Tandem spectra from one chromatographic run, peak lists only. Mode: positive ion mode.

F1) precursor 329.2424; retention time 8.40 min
strong (>30%): 329.243
medium (5-30%): 123.069 128.965 173.937 235.118 243.933 253.183 267.273 276.813 285.281 285.873 289.153 291.038 298.865 303.275 327.231 327.338
weak (<5%): 179.176 255.752 266.262 286.281 327.720

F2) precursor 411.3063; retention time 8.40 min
strong (>30%): 411.305
medium (5-30%): 111.082 188.026 218.918 298.927 330.247 341.245 345.239 367.116 383.377 400.082
weak (<5%): 400.321

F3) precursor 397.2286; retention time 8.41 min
strong (>30%): 329.247 330.245
medium (5-30%): 161.081 285.291 297.868 395.102 395.181

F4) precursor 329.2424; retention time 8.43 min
strong (>30%): 268.277 297.240 329.245
medium (5-30%): 126.961 287.264 290.881 327.075 327.136 327.219 327.244

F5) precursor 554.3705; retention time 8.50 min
strong (>30%): 554.375
medium (5-30%): 216.929 297.271 299.344 347.101 352.895 414.879 435.163 443.276 474.914 507.342 507.386 529.651 551.361 551.623 552.390 552.647
weak (<5%): 82.906

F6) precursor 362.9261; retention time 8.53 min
strong (>30%): 158.968 226.956 360.328
medium (5-30%): 90.976 330.768 347.165 357.242 361.127 361.237

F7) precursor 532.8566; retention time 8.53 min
strong (>30%): 158.956 226.958 279.169 294.949 331.108 395.221 397.027 454.102 506.799 521.852 529.396 529.509 530.366 530.396 530.504 531.081 531.269 532.862
medium (5-30%): 396.393 397.130 430.917 465.209

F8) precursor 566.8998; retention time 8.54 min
strong (>30%): 226.955 270.979 283.264 362.924 430.249 430.916 517.741
medium (5-30%): 158.971 228.897 294.937 352.985 366.350 425.761 425.884 432.444 500.915 520.225 531.452 532.347 564.391 564.656 565.252

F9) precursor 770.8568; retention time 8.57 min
strong (>30%): 226.949 430.908 498.900
medium (5-30%): 109.059 140.044 147.117 158.963 208.178 347.286 362.023 362.936 498.939 499.910 500.915 502.216 566.880 566.942 634.878 669.807 704.588 749.114 768.163

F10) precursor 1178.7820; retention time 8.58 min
strong (>30%): 139.099 226.946 362.920 363.930 436.854 498.903 532.581 536.917 702.904 742.776 974.808 1113.745 1146.853
medium (5-30%): 159.966 270.985 325.202 430.914 617.778 646.560 1076.827 1131.704 1150.819

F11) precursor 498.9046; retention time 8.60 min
strong (>30%): 226.953 252.876 360.325 362.922
medium (5-30%): 76.918 158.967 274.945 294.940 320.856 359.117 361.319 383.260 386.235 407.151 430.923 433.301 433.363 453.241 491.979 496.333 496.830 497.282

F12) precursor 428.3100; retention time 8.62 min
strong (>30%): 226.951 360.323
medium (5-30%): 136.029 179.000 195.000 227.950 229.005 276.955 282.207 284.008 294.959 314.347 321.155 329.245 332.747 361.168 361.324 362.235 362.315 389.205 425.288 426.298

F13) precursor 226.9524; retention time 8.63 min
strong (>30%): 109.100 114.954 158.962 209.190 211.169 225.068
medium (5-30%): 160.841

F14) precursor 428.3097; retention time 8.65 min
strong (>30%): 226.954
medium (5-30%): 92.069 95.988 163.166 181.003 210.990 212.995 214.004 218.859 218.927 247.017 248.989 263.138 276.094 299.147 343.255 360.316 361.312 384.188 425.302 425.342 426.286

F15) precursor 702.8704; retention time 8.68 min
strong (>30%): 158.965 226.948 362.926 430.914 566.898
medium (5-30%): 138.900 163.062 281.054 361.326 365.154 365.189 397.233 454.042 498.902 510.286 567.914 589.120 634.832 634.852 634.983 700.362 700.443

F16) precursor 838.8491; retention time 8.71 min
strong (>30%): 158.959 226.952 430.908 566.900 634.880 702.864 770.867
medium (5-30%): 107.019 121.101 215.933 224.946 294.863 299.192 309.280 357.904 362.924 430.939 447.408 498.927 703.863 773.003 838.855

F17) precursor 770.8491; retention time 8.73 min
strong (>30%): 158.965 226.946 237.139 362.922 430.901 498.899 505.333 634.868
medium (5-30%): 120.987 236.123 291.313 338.914 376.321 382.337 430.806 500.919 566.886 633.098 702.854 705.466 735.526 768.511

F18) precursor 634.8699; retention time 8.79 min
strong (>30%): 226.952 362.929 430.915
medium (5-30%): 228.951 277.303 292.016 363.936 389.476 425.124 431.929 432.915 452.225 498.890 499.900 503.100 566.884 585.430 598.884 614.147 626.415 631.449 631.502

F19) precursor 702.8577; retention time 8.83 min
strong (>30%): 226.949 430.916 566.885
medium (5-30%): 105.070 158.965 227.022 240.122 294.942 362.921 362.994 420.900 429.708 431.914 441.250 498.894 498.936 634.901 637.448 670.390 684.709 691.444 699.496

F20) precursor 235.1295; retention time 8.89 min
strong (>30%): 121.040 235.130
medium (5-30%): 135.049

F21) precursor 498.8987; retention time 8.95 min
strong (>30%): 226.951 362.932 430.926
medium (5-30%): 116.045 135.939 227.953 230.061 268.325 289.065 294.942 318.870 356.148 358.910 362.869 363.942 388.840 431.914 432.907 440.101 475.382 496.329 497.291

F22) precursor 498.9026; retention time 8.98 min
strong (>30%): 226.952 362.925
medium (5-30%): 158.964 167.033 227.214 227.952 294.930 298.118 320.859 366.395 417.241 430.917 495.557 496.319 497.317 497.388 498.903
weak (<5%): 230.973 432.129 492.019

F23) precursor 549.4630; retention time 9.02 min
strong (>30%): 549.461
medium (5-30%): 148.939 191.076 226.951 293.072 296.325 298.336 299.354 413.271 544.638 546.344 547.200 547.353
weak (<5%): 306.682

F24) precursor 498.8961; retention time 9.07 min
strong (>30%): 226.952
medium (5-30%): 92.975 106.951 118.847 119.897 151.975 158.963 227.949 272.883 294.944 362.927 373.216 415.816 430.916 455.337 467.276 467.784 475.413 496.398 497.287 497.318 497.378

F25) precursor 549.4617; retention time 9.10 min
strong (>30%): 549.457
medium (5-30%): 126.896 174.920 180.987 216.917 226.950 285.267 317.191 398.047 434.321 450.851 547.298 547.339 547.474 547.526
weak (<5%): 451.993 534.379

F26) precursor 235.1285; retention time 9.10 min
strong (>30%): 123.863 235.132
medium (5-30%): 92.056 106.066 174.163

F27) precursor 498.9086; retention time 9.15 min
strong (>30%): 226.951 362.928
medium (5-30%): 90.980 158.966 202.956 226.888 227.957 228.958 257.253 294.956 320.860 363.939 435.172 437.188 456.328 483.257 495.284 496.299 496.795 496.999 497.190 497.352

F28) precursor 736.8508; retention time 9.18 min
strong (>30%): 158.969 214.069 226.952 338.908 362.932 430.920 566.891 634.884 727.597
medium (5-30%): 106.945 159.974 167.824 300.906 320.853 433.960 498.915 548.705 577.479 702.859 721.544 732.663 733.660

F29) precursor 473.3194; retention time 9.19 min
strong (>30%): 200.061 473.321
medium (5-30%): 98.033 104.893 134.987 135.049 135.114 149.002 150.012 150.995 160.992 173.035 192.142 202.060 226.957 227.959 253.117 268.124 269.108 335.188 364.311 471.324

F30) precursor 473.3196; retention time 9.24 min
strong (>30%): 200.062 473.320
medium (5-30%): 131.995 148.999 150.014 151.000 160.007 162.001 199.053 200.086 202.070 203.024 255.112 267.120 269.112 269.961 270.983 271.140 334.838 335.195 471.334
weak (<5%): 360.314

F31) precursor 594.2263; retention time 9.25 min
strong (>30%): 184.882 199.056 200.064 202.053 226.950 252.876 323.174 406.212 436.247 456.854 473.322 475.318 501.869 591.882 594.226
medium (5-30%): 270.122 283.291 312.301 320.970 350.368 362.926 591.412

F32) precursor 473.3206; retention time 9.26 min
strong (>30%): 473.319
medium (5-30%): 131.995 134.001 149.002 150.009 159.004 163.983 171.010 199.059 200.063 200.955 201.953 202.063 203.066 226.948 266.051 268.974 311.928 321.162 447.907 470.845 471.330

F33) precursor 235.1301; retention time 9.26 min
strong (>30%): 235.130
medium (5-30%): 123.078 151.855 196.889 207.871 221.043

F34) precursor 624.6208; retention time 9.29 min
strong (>30%): 226.946 242.921 262.254 284.814 310.327 311.302 312.290 358.374 379.168 397.129 418.962 420.873 422.894 430.919 472.894 485.213 555.386 557.870 621.429 621.498 621.538 622.337

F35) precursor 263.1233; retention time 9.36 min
strong (>30%): 222.190 263.122
medium (5-30%): 218.097 219.867 252.866 261.014 261.106 261.136

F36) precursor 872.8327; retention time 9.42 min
strong (>30%): 165.091 177.162 203.126 224.958 226.954 242.927 244.982 277.193 294.945 362.914 362.940 498.887 566.863 666.787 673.299 702.852 770.897 803.123 808.564 810.506 852.879 870.705

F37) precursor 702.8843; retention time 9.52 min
strong (>30%): 158.964 226.949 362.922 430.917 498.901 566.895 680.445 682.960
medium (5-30%): 90.974 113.887 227.953 289.915 294.939 299.216 430.719 431.916 455.519 499.906 500.893 510.138 599.323 634.868

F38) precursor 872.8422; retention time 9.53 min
strong (>30%): 129.986 158.964 160.972 204.040 226.955 243.952 269.144 315.729 352.839 430.910 431.889 437.233 450.787 496.461 498.909 566.890 702.871 770.845 839.719 865.264 869.637 870.787

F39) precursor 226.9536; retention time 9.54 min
strong (>30%): 158.966
medium (5-30%): 90.975 159.967 169.087 186.975 202.002 225.113 225.139
weak (<5%): 159.019

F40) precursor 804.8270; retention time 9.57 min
strong (>30%): 136.090 158.961 226.951 297.106 362.932 435.159 437.150 466.842 498.877 566.829 566.921 669.220 736.622 757.056 767.508 772.849 787.229 790.510 801.629 802.654 802.697 803.236

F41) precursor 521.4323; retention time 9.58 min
strong (>30%): 518.311 519.232 519.304 519.839 521.435
medium (5-30%): 263.131 311.257 388.844 455.171 503.435 518.842 519.422
weak (<5%): 147.870

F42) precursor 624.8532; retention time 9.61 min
strong (>30%): 149.014 205.082 226.946 340.363 341.359 346.875 352.896 355.217 358.948 362.915 420.888 430.930 487.241 499.913 511.267 566.876 607.890 608.189 608.656 621.390 621.522 622.520

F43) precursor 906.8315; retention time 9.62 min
strong (>30%): 226.951 430.909 634.879 770.852
medium (5-30%): 158.965 168.934 204.106 228.950 248.117 285.281 362.924 471.287 498.900 502.129 566.891 702.863 702.914 772.873 837.554 880.586 891.099 903.541

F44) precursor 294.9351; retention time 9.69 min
strong (>30%): 158.965 226.951 227.954
medium (5-30%): 90.993 91.886 159.064 159.961 161.063 164.170 229.015 278.179 293.130

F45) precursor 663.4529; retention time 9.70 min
strong (>30%): 159.961 185.137 185.896 226.948 251.038 328.088 362.935 383.140 383.149 392.046 414.928 456.860 495.253 504.459 525.834 556.871 643.393 658.949 659.465 659.613 661.609 661.664

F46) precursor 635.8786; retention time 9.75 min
strong (>30%): 158.962 226.949 362.927 430.914
medium (5-30%): 135.003 208.167 215.168 232.920 282.307 294.937 299.251 310.349 321.724 363.927 414.502 466.309 498.906 499.906 566.878 567.894 633.313 633.408

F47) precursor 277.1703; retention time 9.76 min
strong (>30%): 267.892 275.150
medium (5-30%): 269.958

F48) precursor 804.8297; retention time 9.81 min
strong (>30%): 226.952 430.908
medium (5-30%): 158.963 218.918 220.157 264.269 268.769 362.931 431.022 463.884 566.888 593.501 610.479 636.886 702.869 760.863 768.027 770.898 771.086 787.241 802.586 802.674

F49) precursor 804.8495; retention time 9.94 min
strong (>30%): 133.091 158.964 226.952 362.928 430.917 498.905 566.893 702.859 770.846
medium (5-30%): 147.993 218.918 294.932 431.906 531.255 556.847 567.901 634.878 703.871 704.637 735.159 735.500 770.912

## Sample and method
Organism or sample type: Homo sapiens
Acquired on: maXis
Preparation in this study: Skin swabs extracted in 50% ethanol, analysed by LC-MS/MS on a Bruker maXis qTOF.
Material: facial skin swab
Time: day 5
Project: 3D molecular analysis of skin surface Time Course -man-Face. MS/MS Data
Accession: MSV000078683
